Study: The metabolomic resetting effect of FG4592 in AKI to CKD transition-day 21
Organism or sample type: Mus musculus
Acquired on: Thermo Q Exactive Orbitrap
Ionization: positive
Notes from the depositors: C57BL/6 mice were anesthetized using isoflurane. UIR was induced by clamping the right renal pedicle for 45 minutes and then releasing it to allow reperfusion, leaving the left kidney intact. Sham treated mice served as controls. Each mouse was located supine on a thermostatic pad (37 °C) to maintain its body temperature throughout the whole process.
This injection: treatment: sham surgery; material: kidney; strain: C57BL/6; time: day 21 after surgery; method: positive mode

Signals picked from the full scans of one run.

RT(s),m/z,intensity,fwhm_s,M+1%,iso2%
236,83.1,3.4e5,6,-,-
236,153.1,3.0e5,4,-,-
238,156.0,1.1e6,13,-,-
238,114.1,6.7e5,16,-,-
238,153.0,5.2e5,12,-,-
238,137.1,4.0e5,16,-,-
238,206.1,3.6e5,16,-,-
238,182.1,3.5e5,6,-,-
238,190.1,3.3e5,9,-,-
238,153.1,3.0e5,6,-,-
238,156.1,2.5e5,18,-,-
239,171.1,2.0e6,9,-,-
239,159.0,1.8e6,15,-,-
239,90.1,6.8e5,49,-,-
239,138.1,5.4e5,7,-,-
239,136.1,3.9e5,6,-,-
239,133.1,3.6e5,7,-,-
239,187.1,3.1e5,15,-,-
241,113.0,1.7e6,67,-,-
241,144.1,1.0e6,7,-,-
241,152.1,8.9e5,21,-,-
241,158.1,5.0e5,39,-,-
241,128.1,3.2e5,10,-,-
241,110.1,3.2e5,50,-,-
241,154.1,2.6e5,12,-,-
242,280.2,4.6e6,64,-,-
242,123.1,2.1e6,7,8,13
242,130.1,8.1e5,30,-,-
242,129.1,7.4e5,27,-,-
242,133.1,4.4e5,6,-,-
242,169.1,3.0e5,15,-,-
242,121.1,3.0e5,22,-,-
244,128.1,1.4e6,15,-,-
244,410.3,1.3e6,12,25,-
244,138.1,6.2e5,25,-,-
244,115.0,5.3e5,18,-,-
244,119.1,4.9e5,27,-,-
244,158.1,4.5e5,7,-,-
244,99.1,4.5e5,15,-,-
244,158.1,4.3e5,13,-,-
244,148.1,4.3e5,15,-,-
244,231.2,3.9e5,12,-,-
244,112.1,3.1e5,132,-,-
244,187.1,3.1e5,13,-,-
244,219.2,2.3e5,9,-,-
245,145.0,2.7e6,30,-,-
245,205.1,2.6e6,21,-,-
245,127.0,2.2e6,7,13,-
245,171.1,2.0e6,8,10,-
245,124.0,9.8e5,6,-,-
245,151.1,5.2e5,10,-,-
245,176.0,4.5e5,19,-,-
245,140.1,4.2e5,84,-,-
245,221.2,3.7e5,18,-,-
245,137.1,3.6e5,6,-,-
245,99.0,2.8e5,16,-,-
245,174.1,2.6e5,25,-,-
245,101.1,2.5e5,30,-,-
247,138.1,5.3e5,6,-,-
247,107.1,5.3e5,21,-,-
247,139.1,4.0e5,10,-,-
247,153.1,3.8e5,12,-,-
247,148.1,3.5e5,9,-,-
247,115.1,2.4e5,19,-,-
248,127.0,2.0e6,8,-,-
250,144.1,1.2e6,7,-,-
250,160.0,1.0e6,13,-,-
250,206.1,3.2e5,10,-,-
250,155.1,2.4e5,22,-,-
251,127.0,2.3e6,10,-,-
251,128.1,1.4e6,15,-,-
251,144.1,1.1e6,12,-,-
251,142.0,1.1e6,178,-,-
251,218.1,7.3e5,13,-,-
251,186.1,6.0e5,28,-,-
251,433.3,5.8e5,18,-,-
251,153.0,4.9e5,19,-,-
251,217.2,4.6e5,13,-,-
251,139.1,3.8e5,9,-,-
251,314.1,3.1e5,15,-,-
253,171.1,1.9e6,10,10,-
253,156.0,1.0e6,10,-,-
253,334.2,7.0e5,24,22,-
253,125.1,3.0e5,28,-,-
254,140.0,3.5e5,18,-,-
254,120.1,3.3e5,78,-,-
256,183.0,1.1e6,12,10,25
256,144.1,9.5e5,7,-,-
256,160.0,9.1e5,19,15,24
256,114.1,6.7e5,7,-,-
256,114.1,5.9e5,16,-,-
256,237.2,5.0e5,10,-,-
256,153.1,4.0e5,13,-,-
256,230.1,3.8e5,9,-,-
256,137.1,3.5e5,9,-,-
256,152.1,3.5e5,16,-,-
256,154.1,2.7e5,63,-,-
257,127.1,1.1e6,6,-,-
257,166.1,6.1e5,27,-,-
257,138.1,5.3e5,13,-,-
257,190.0,3.7e5,13,-,-
257,99.0,3.4e5,30,-,-
257,182.1,2.6e5,6,-,-
257,101.1,2.4e5,10,-,-
258,127.1,8.6e5,9,-,-
258,237.1,4.1e5,10,-,-
262,99.1,4.5e5,28,-,-
262,133.1,3.1e5,9,-,-
262,135.1,2.5e5,28,-,-
263,127.0,2.2e6,7,-,-
263,138.1,5.8e5,13,-,-
263,132.1,5.1e5,29,-,-
263,158.1,4.8e5,39,-,-
263,261.1,3.7e5,13,-,-
263,133.1,3.4e5,10,-,-
263,187.1,3.0e5,10,-,-
264,107.1,5.2e5,33,-,-
264,153.0,5.0e5,9,-,-
264,206.1,3.5e5,19,-,-
264,155.1,2.9e5,24,-,-
266,171.1,1.9e6,9,-,-
266,123.1,1.8e6,12,-,-
266,115.0,5.5e5,28,-,-
266,237.2,4.6e5,15,27,-
266,153.1,4.0e5,7,-,-
266,115.1,2.7e5,15,-,-
269,127.0,2.2e6,18,16,18
269,156.0,9.9e5,17,-,-
269,90.1,6.5e5,75,-,-
269,114.1,6.2e5,44,-,-
269,218.1,5.3e5,9,-,-
269,112.1,2.9e5,48,-,-
269,168.1,2.7e5,36,-,-
270,123.1,1.8e6,30,-,-
270,128.1,1.5e6,30,-,-
270,218.1,5.5e5,10,23,-
270,301.1,5.5e5,112,-,-
272,171.1,2.0e6,9,-,-
272,199.2,1.1e6,48,-,-
272,143.0,1.0e6,18,15,-
272,130.1,8.0e5,23,-,-
272,114.1,6.5e5,38,-,-
272,138.1,5.7e5,26,-,-
272,187.1,3.4e5,32,-,-
272,135.1,2.8e5,69,-,-
272,196.1,2.7e5,17,-,-
272,125.1,2.5e5,20,-,-
272,147.1,2.3e5,15,-,-
274,324.2,5.1e6,45,20,-
274,160.0,9.8e5,11,-,-
274,155.0,7.0e5,6,-,-
274,146.1,4.8e5,54,-,-
274,139.1,4.0e5,45,-,-
274,169.1,3.2e5,36,-,-
274,142.1,3.2e5,102,-,-
274,128.0,2.9e5,51,-,-
275,130.1,5.3e6,6,3,-
277,205.1,2.5e6,14,14,-
277,144.1,1.7e6,20,-,-
277,183.0,1.1e6,6,12,-
277,160.1,5.1e5,18,-,-
277,147.0,4.3e5,184,-,-
277,244.1,3.7e5,12,28,-
277,182.1,2.7e5,25,-,-
278,145.0,2.6e6,29,-,-
278,101.1,2.1e6,30,-,-
278,159.0,1.9e6,52,-,-
278,144.1,1.2e6,35,-,-
278,126.1,1.0e6,163,17,-
278,104.1,9.6e5,27,-,-
278,156.0,8.8e5,12,15,28
278,264.1,8.7e5,21,12,-
278,129.1,6.7e5,14,-,-
278,115.0,5.8e5,24,-,-
278,153.0,5.4e5,14,-,-
278,88.0,4.2e5,21,-,-
278,137.1,4.1e5,9,-,-
278,153.1,3.9e5,12,-,-
278,131.1,3.9e5,36,-,-
278,196.1,3.6e5,6,-,-
278,294.2,3.4e5,23,-,-
278,221.1,3.4e5,52,-,-
278,221.2,2.9e5,37,-,-
278,152.1,2.5e5,12,-,-
280,194.1,7.0e5,33,-,-
280,187.0,5.9e5,279,-,-
280,99.0,3.0e5,15,-,-
280,121.1,2.9e5,54,-,-
280,269.1,2.8e5,9,-,-
280,115.1,2.6e5,15,-,-
281,137.1,3.4e5,21,-,-
282,127.0,2.1e6,32,-,-
282,155.0,8.0e5,9,-,-
282,348.1,2.5e5,9,-,-
284,183.0,1.1e6,6,-,-
284,262.2,1.0e6,18,13,-
284,143.0,9.5e5,11,-,-
284,211.1,2.8e5,111,-,-
286,132.1,4.5e6,5,-,-
286,224.1,1.4e6,27,12,-
286,102.1,1.4e6,12,-,-
286,111.1,1.1e6,60,-,-
286,156.0,9.4e5,6,-,-
286,194.1,8.9e5,8,-,-
286,196.1,8.8e5,9,-,-
286,160.0,8.5e5,8,-,-
286,258.1,7.3e5,9,12,-
286,160.1,5.1e5,12,-,-
286,237.2,4.4e5,12,-,-
286,140.0,3.6e5,36,-,-
286,153.1,3.5e5,9,-,-
287,216.1,6.8e5,11,-,-
287,99.1,5.0e5,13,-,-
287,158.1,5.0e5,54,-,-
287,153.0,4.9e5,11,-,-
287,83.1,4.0e5,26,-,-
287,218.1,2.4e5,9,-,-
289,136.1,2.8e6,9,14,-
289,143.0,9.1e5,9,-,-
289,156.1,3.0e5,6,-,-
289,172.2,2.4e5,69,-,-
289,229.2,2.4e5,17,-,-
289,179.1,2.4e5,15,-,-
290,455.1,2.6e6,8,17,7
292,128.1,1.3e6,6,-,-
292,160.0,7.1e5,16,-,-
292,129.1,6.2e5,27,-,-
292,202.1,3.1e5,6,-,-
293,144.1,1.5e6,6,-,-
293,153.0,5.1e5,12,-,-
293,362.1,5.0e5,6,-,-
293,269.1,4.9e5,11,-,-
293,249.1,2.9e5,45,-,-
293,169.1,2.7e5,24,-,-
293,228.1,2.4e5,11,-,-
293,99.0,2.3e5,8,-,-
295,132.1,4.5e6,18,7,-
295,218.1,8.0e5,12,-,-
295,107.1,5.0e5,11,-,-
295,237.2,4.3e5,15,-,-
296,145.0,2.3e6,19,-,-
296,123.1,1.4e6,6,-,-
296,143.0,1.0e6,113,-,-
296,125.1,2.6e5,33,-,-
296,221.1,2.4e5,9,-,-
298,102.1,1.8e6,11,-,-
298,159.0,1.7e6,9,-,-
298,102.1,1.4e6,31,-,-
298,160.1,4.4e5,25,-,-
298,115.1,2.6e5,9,-,-
298,155.1,2.5e5,30,-,-
299,300.1,3.0e6,7,10,-
299,218.1,1.0e6,7,-,-
299,202.1,9.6e5,9,11,21
299,146.1,4.9e5,22,-,-
299,246.1,4.6e5,9,-,-
299,140.0,2.9e5,7,-,-
301,128.1,1.3e6,12,-,-
301,102.1,1.3e6,7,-,-
301,104.1,8.2e5,33,-,-
301,114.1,6.2e5,9,-,-
301,160.0,5.8e5,12,-,-
301,115.0,5.2e5,12,-,-
301,151.1,4.9e5,27,-,-
301,190.1,4.8e5,10,-,-
301,98.1,3.2e5,31,-,-
302,287.2,3.1e6,6,13,-
302,264.1,1.8e6,9,11,-
302,156.1,9.4e5,7,12,-
302,158.1,4.6e5,10,-,-
302,252.1,4.3e5,9,-,-
302,153.1,3.3e5,36,-,-
302,99.0,2.8e5,22,-,-
304,102.1,1.6e6,6,-,-
304,246.1,6.3e5,7,-,-
304,276.1,4.6e5,7,-,-
304,107.1,4.6e5,12,-,-
305,552.2,2.4e6,6,-,-
305,138.0,1.5e6,6,-,-
305,153.1,1.0e6,6,-,-
305,84.1,7.1e5,4,-,-
305,252.1,6.4e5,6,-,-
305,620.3,4.9e5,6,-,-
305,153.1,4.2e5,9,-,-
305,286.1,3.1e5,4,-,-
305,307.0,2.8e5,6,-,-
306,127.0,2.0e6,12,14,25
306,128.1,1.3e6,9,-,-
306,291.1,1.0e6,7,-,-
306,98.1,3.5e5,6,-,-
306,271.1,3.3e5,6,-,-
306,182.1,2.8e5,25,-,-
306,112.1,2.6e5,94,-,-
306,170.1,2.5e5,13,-,-
308,132.1,4.5e6,6,-,-
308,138.0,2.5e6,10,17,-
308,113.0,1.6e6,80,-,-
308,183.0,1.3e6,27,11,10
308,194.1,1.1e6,21,-,-
308,84.1,1.1e6,7,-,-
308,114.1,6.5e5,27,-,-
308,221.2,3.4e5,21,-,-
308,169.1,2.5e5,6,-,-
308,115.1,2.3e5,10,-,-
309,145.0,1.8e6,9,-,-
309,186.1,9.9e5,6,-,-
309,166.1,5.5e5,7,19,-
309,278.1,3.3e5,5,-,-
309,110.1,3.2e5,47,-,-
311,171.1,1.8e6,14,-,-
311,153.0,1.5e6,19,19,19
311,115.0,5.2e5,10,-,-
311,129.1,5.1e5,63,-,-
312,128.1,1.3e6,6,-,-
312,144.1,1.0e6,9,-,-
312,114.1,6.5e5,21,-,-
312,198.2,3.1e5,19,-,-
312,98.1,2.8e5,42,-,-
312,179.1,2.7e5,44,-,-
314,101.1,1.9e6,18,14,-
314,98.5,1.3e6,46,-,-
314,140.1,4.5e5,9,-,-
314,160.0,4.5e5,10,-,-
314,119.1,4.3e5,32,-,-
314,182.1,3.4e5,32,-,-
314,169.1,3.2e5,7,-,-
314,185.1,2.4e5,45,-,-
315,132.1,4.7e6,17,7,-
315,127.0,1.9e6,12,17,-
315,123.1,1.7e6,11,-,-
315,334.2,9.4e5,6,-,-
315,448.3,5.1e5,6,-,-
315,90.5,3.8e5,84,-,-
315,187.1,3.2e5,21,-,-
315,221.2,3.1e5,12,-,-
317,287.2,2.0e6,8,13,-
317,145.0,1.8e6,27,-,-
317,159.0,1.5e6,8,-,-
317,128.1,1.3e6,9,-,-
317,102.1,1.2e6,6,-,-
317,144.1,1.2e6,21,-,-
317,199.2,8.9e5,18,-,-
317,136.1,8.8e5,6,-,-
317,129.1,6.0e5,26,-,-
317,107.1,4.8e5,9,-,-
317,206.1,3.4e5,14,-,-
317,174.1,2.7e5,99,-,-
318,235.1,2.3e6,9,-,-
318,194.1,2.0e6,14,11,-
318,285.1,2.0e6,8,-,-
318,155.0,1.7e6,9,-,-
318,111.1,7.8e5,24,-,-
318,156.0,7.6e5,9,13,-
318,224.1,4.9e5,9,-,-
318,388.2,3.3e5,6,-,-
320,118.1,5.2e6,8,-,-
320,478.1,1.4e6,6,-,-
322,290.1,9.1e5,6,-,-
322,262.2,7.1e5,11,-,-
322,298.1,6.6e5,6,-,-
322,90.5,3.8e5,99,-,-
322,212.1,3.7e5,6,-,-
322,160.0,3.4e5,14,-,-
322,174.1,3.4e5,6,21,-
322,229.2,3.4e5,8,-,-
322,88.1,3.3e5,43,-,-
322,211.1,2.5e5,14,-,-
323,248.1,1.8e6,14,16,-
323,114.0,1.6e6,224,11,11
323,128.1,1.2e6,9,-,-
323,308.1,7.8e5,17,-,-
323,130.1,7.5e5,38,-,-
323,107.1,5.6e5,12,-,-
323,199.2,4.7e5,14,-,-
323,322.1,4.4e5,8,-,-
323,160.1,3.9e5,43,-,-
323,100.1,3.6e5,6,-,-
325,98.5,1.7e6,24,-,-
325,159.0,1.4e6,168,-,-
325,136.1,8.8e5,23,-,-
325,166.1,4.4e5,9,-,-
325,158.0,3.2e5,11,-,-
326,153.0,6.2e5,6,-,-
326,115.0,4.8e5,157,-,-
326,200.1,4.0e5,12,-,-
326,405.2,3.3e5,12,-,-
326,186.1,2.5e5,36,-,-
328,235.1,9.4e5,4,-,-
328,156.0,8.3e5,17,13,-
328,174.1,7.4e5,7,-,-
328,169.1,3.4e5,37,-,-
328,239.1,3.0e5,6,-,-
328,100.1,2.4e5,9,-,-
329,171.1,1.9e6,10,13,7
329,194.1,1.8e6,9,-,-
329,153.0,1.7e6,8,-,-
329,232.2,1.6e6,9,8,-
329,224.1,8.0e5,6,-,-
329,310.2,7.9e5,14,20,-
329,140.1,4.1e5,34,-,-
